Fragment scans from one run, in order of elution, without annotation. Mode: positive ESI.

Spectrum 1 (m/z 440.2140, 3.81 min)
{"mz": [55.0087,78.1055,121.0658,135.0876,155.0733,168.0833,182.0504,196.0764,198.0918,213.1088,238.1302,257.1208,284.1056,285.1079,304.1403,316.1237,333.1570,334.1616], "abundance": [13,14,100,13,18,21,14,45,27,14,14,23,26,22,14,17,34,19]}

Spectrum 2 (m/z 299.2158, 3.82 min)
{"mz": [176.9376,184.1128,185.1145,186.1259,194.1008,198.1324,199.1207,201.0355,202.1121,207.1083,224.1523,226.1413,226.1639,254.1920,277.9157,284.1215,285.1262,299.2136], "abundance": [63,59,56,44,49,89,49,55,47,49,46,43,49,59,43,99,92,100]}

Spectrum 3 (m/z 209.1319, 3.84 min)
{"mz": [46.9110,61.9599,61.9975,91.0571,92.0607,93.0525,107.8619,110.8568,120.0463,120.0842,121.0513,140.9960,163.9609,164.0170,164.0399,164.0696,166.0752,166.9562], "abundance": [4,5,7,4,4,6,5,4,100,5,17,5,4,4,7,20,6,5]}

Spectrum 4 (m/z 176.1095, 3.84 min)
{"mz": [62.9050,92.0473,97.9693,101.8564,104.0490,105.0590,106.0663,115.9667,118.0664,120.0468,132.0900,133.0914,137.0483,138.0551,138.9473,148.1125,165.1609,176.1067], "abundance": [9,36,11,18,24,57,100,13,59,28,13,23,49,20,15,26,16,61]}

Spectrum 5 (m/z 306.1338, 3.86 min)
{"mz": [205.0726,225.0800,232.0858,241.0819,258.0984,263.1012,282.0973,283.1185,284.1214,285.1125,287.1012,292.1345,293.1284,294.1066,298.1185,299.1201,302.1315,306.1307], "abundance": [25,23,24,27,29,22,25,26,39,42,31,24,46,41,47,26,100,52]}

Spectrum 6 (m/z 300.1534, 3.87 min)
{"mz": [159.0792,160.9347,187.1162,196.0996,196.1191,201.1456,202.1093,214.9606,224.1255,245.2870,269.1043,276.1104,277.8327,284.0475,284.1151,285.1233,286.1208,300.1501], "abundance": [11,13,12,11,11,10,10,10,13,11,10,11,10,14,100,27,12,98]}

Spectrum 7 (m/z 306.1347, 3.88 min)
{"mz": [258.1080,259.1111,268.0939,269.0994,277.0948,284.1219,285.1116,286.0947,287.1064,290.1042,291.1040,293.1310,294.1033,295.1056,298.1191,302.1294,303.1321,306.1318], "abundance": [35,41,46,76,38,29,60,50,74,43,29,34,95,50,66,77,41,100]}

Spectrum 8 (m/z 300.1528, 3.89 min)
{"mz": [101.9488,139.1093,140.0522,145.1117,195.0835,201.1201,210.2160,223.1151,245.9981,257.8881,269.1074,271.1134,275.1025,283.1357,284.1187,285.1205,291.1253,300.1511], "abundance": [25,34,30,25,29,25,28,29,36,33,53,34,30,28,68,49,60,100]}

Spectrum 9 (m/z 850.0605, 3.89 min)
{"mz": [75.8806,164.9562,165.9367,206.1270,258.0991,288.0159,319.9429,341.9167,359.9420,451.9469,474.7756,483.8430,569.8701,611.7920,664.9271,807.8483,808.0113,808.9744], "abundance": [23,22,25,21,24,28,20,24,20,23,23,20,28,23,21,20,100,31]}

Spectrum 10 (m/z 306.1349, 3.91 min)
{"mz": [180.9308,191.0586,198.8234,205.0995,234.1084,257.1023,260.0972,272.1074,272.1312,279.0946,286.1240,287.0952,291.1242,293.1242,295.1134,298.1225,302.1302,306.1315], "abundance": [30,34,26,33,27,45,25,26,25,29,25,59,25,57,61,55,83,100]}

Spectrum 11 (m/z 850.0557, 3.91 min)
{"mz": [225.8837,259.0655,334.1664,359.9682,376.7979,411.9338,472.8692,587.9803,594.0428,600.8486,614.7391,615.7906,632.8574,675.9913,694.9790,807.6670,807.9981,809.0143], "abundance": [15,19,17,15,18,15,16,20,17,21,23,25,20,16,22,26,100,33]}

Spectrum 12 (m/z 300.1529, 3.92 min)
{"mz": [55.0411,142.0780,145.0996,145.9856,159.0841,202.1629,213.1202,220.7533,222.1068,242.1580,254.1938,257.1119,257.1725,269.1064,270.1730,284.1250,298.1279,298.2249], "abundance": [59,58,44,59,65,47,49,54,57,49,52,46,43,63,68,100,56,44]}

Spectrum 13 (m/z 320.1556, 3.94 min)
{"mz": [125.9704,128.0611,141.0692,142.0709,154.0683,155.0806,167.0732,167.9553,168.0820,169.0559,169.0760,169.0861,171.0940,196.0746,196.8470,198.0608,213.1025,214.1058], "abundance": [18,18,32,19,47,20,35,22,86,19,35,29,25,65,19,21,100,41]}

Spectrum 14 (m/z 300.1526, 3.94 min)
{"mz": [116.0631,168.0817,176.1256,178.1839,185.0067,186.1101,196.1078,210.1380,220.8923,237.0379,258.1821,260.1173,269.1074,284.1204,290.9075,298.1136,298.2001,300.1512], "abundance": [28,29,40,37,30,29,38,37,36,28,34,38,42,100,28,37,37,73]}

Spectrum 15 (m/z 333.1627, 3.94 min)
{"mz": [121.0657,145.0493,155.0776,156.0777,169.0874,170.0977,175.0628,184.1657,196.0799,198.0916,199.0873,202.1209,225.1037,235.9513,269.0750,274.9967,297.1047,303.0692], "abundance": [100,41,46,48,54,42,34,39,34,35,43,48,30,54,50,35,32,47]}

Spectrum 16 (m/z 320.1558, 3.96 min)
{"mz": [101.1005,127.9168,128.0593,141.0683,144.0796,152.0593,154.0675,155.0708,167.0759,168.0809,170.9164,196.0780,197.0705,213.1004,214.1012,259.0687,272.9740,277.1164], "abundance": [17,15,15,33,15,16,35,26,78,96,16,64,19,100,28,18,16,20]}

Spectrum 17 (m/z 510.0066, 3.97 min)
{"mz": [170.1026,203.1375,209.0432,232.9527,248.9599,259.0559,316.1343,323.9854,333.1550,334.1731,367.8577,371.6657,412.8270,412.9564,463.2630,489.3043,507.2610], "abundance": [23,34,25,42,5,29,22,25,100,31,14,29,36,18,19,18,23]}

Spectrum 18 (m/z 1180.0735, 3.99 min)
{"mz": [195.8600,257.1345,259.0566,260.0653,260.1175,261.1039,349.8863,473.8613,474.2296,628.4846,669.6625,786.9535,870.9432,881.9615,943.9900,944.9918,993.3608,1059.4099], "abundance": [12,12,100,13,13,12,8,10,10,13,9,11,10,9,24,10,13,11]}

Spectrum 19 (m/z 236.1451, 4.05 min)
{"mz": [101.9547,107.0860,120.9638,124.1076,136.0568,138.0573,138.9661,142.1238,144.0562,149.0944,168.9265,170.9580,180.0805,186.0015,197.0509,199.9109], "abundance": [30,38,7,31,35,28,42,100,22,28,21,23,32,17,21,33]}

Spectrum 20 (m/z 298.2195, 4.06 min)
{"mz": [147.0842,166.9971,173.1038,185.9472,199.1125,212.1508,222.0889,222.1245,223.1074,231.9573,245.0624,255.0925,257.1744,265.1456,269.1108,284.1221,285.1178,286.0936], "abundance": [26,28,23,32,21,30,25,29,24,30,31,36,31,26,34,100,29,23]}

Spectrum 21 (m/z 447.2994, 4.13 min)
{"mz": [99.0478,178.8941,210.9323,212.1104,217.9384,223.1373,234.9071,252.0471,267.1686,297.1015,316.0708,332.1685,342.7306,349.1531,354.9375,365.9023,374.4220,447.2942], "abundance": [30,32,10,17,18,14,17,18,17,24,5,21,18,17,28,32,24,100]}

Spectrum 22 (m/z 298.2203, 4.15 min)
{"mz": [91.9843,118.0788,129.0703,143.0852,145.1024,155.0832,158.0678,159.0773,171.1162,172.0842,215.1406,257.1775,258.1784,266.0844,282.1004,283.1233,284.1149,289.1098], "abundance": [29,29,50,36,57,40,33,71,41,35,33,100,43,29,44,100,65,48]}

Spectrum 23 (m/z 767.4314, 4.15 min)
{"mz": [121.0624,127.1347,148.0926,206.9021,297.1495,316.1374,333.1569,334.1746,360.9244,390.2251,436.2861,496.8263,497.0038,526.7969,597.8767,606.1342,641.1863,655.3088], "abundance": [20,23,27,39,28,25,100,48,22,81,24,20,23,20,21,20,25,21]}

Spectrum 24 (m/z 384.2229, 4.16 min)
{"mz": [121.0662,122.0697,134.1082,140.9109,154.0588,167.0744,177.1680,192.9130,195.1058,196.0726,213.1058,214.1006,215.1094,231.0975,231.1217,232.0757,247.1270,282.1052], "abundance": [100,47,46,32,39,35,34,34,35,38,59,33,33,34,33,33,41,31]}

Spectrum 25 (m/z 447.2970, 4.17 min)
{"mz": [149.0144,150.9668,213.9608,219.7669,227.0580,244.8134,248.0909,258.0831,271.9853,310.1368,317.1793,323.2265,328.2013,329.9957,341.8395,413.4340,432.9791,441.1593], "abundance": [48,60,67,100,65,62,71,85,83,63,67,54,58,88,63,75,69,62]}

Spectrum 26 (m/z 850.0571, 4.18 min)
{"mz": [135.0040,319.9358,324.9248,363.8987,411.9340,415.8778,451.9977,461.8463,477.7770,563.9691,635.9658,641.7357,655.9611,667.1153,707.2264,771.2321,807.9977,809.0066], "abundance": [20,22,25,20,25,20,30,19,24,21,41,23,19,24,27,21,100,24]}

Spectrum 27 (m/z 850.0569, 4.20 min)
{"mz": [91.1141,232.9225,263.1888,274.8650,302.9309,333.1523,348.9785,482.8500,485.1181,494.7613,494.8498,547.3955,560.7470,606.3255,627.7463,655.9736,675.9971,807.9998], "abundance": [20,21,20,22,20,19,20,20,19,26,18,25,24,22,20,18,25,100]}

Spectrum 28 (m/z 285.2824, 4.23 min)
{"mz": [57.9263,162.8465,168.9267,185.1178,186.1211,195.9853,200.9423,209.9651,220.0620,232.9376,237.0809,241.1959,250.8510,251.1284,263.1080,268.2107], "abundance": [28,37,57,100,41,33,39,33,32,54,37,39,28,31,34,39]}

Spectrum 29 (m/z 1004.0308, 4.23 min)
{"mz": [132.9869,183.0413,321.6826,476.8639,502.7350,519.5089,523.1534,575.9487,670.7650,677.9697,682.7353,710.7665,762.6503,770.5026,805.7850,833.8151,943.9758,945.0901], "abundance": [50,72,48,32,34,41,48,34,33,44,31,46,34,38,37,42,100,38]}

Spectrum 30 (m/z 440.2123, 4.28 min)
{"mz": [121.0645,153.0229,164.0678,169.0714,170.0926,195.0807,204.0263,222.9135,230.0999,230.8946,248.1127,281.1465,306.1364,309.1630,333.1699,339.2024,341.2398,438.2961], "abundance": [100,37,35,38,48,44,48,43,35,48,39,52,62,42,44,45,42,44]}

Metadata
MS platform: maXis
Study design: A library of known pharmacologically active compounds was pooled by plate row and analysed by LC-MS/MS to build reference spectra for a spectral library. Each run holds a pool of compounds from one library stock plate, with no biological comparison.
Preparation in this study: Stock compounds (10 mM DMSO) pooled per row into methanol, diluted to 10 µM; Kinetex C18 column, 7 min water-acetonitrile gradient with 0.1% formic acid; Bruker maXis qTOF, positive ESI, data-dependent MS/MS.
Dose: 10 µM
Run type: standard
Extract: methanol
Project: NIH Pharmacologically Active Library
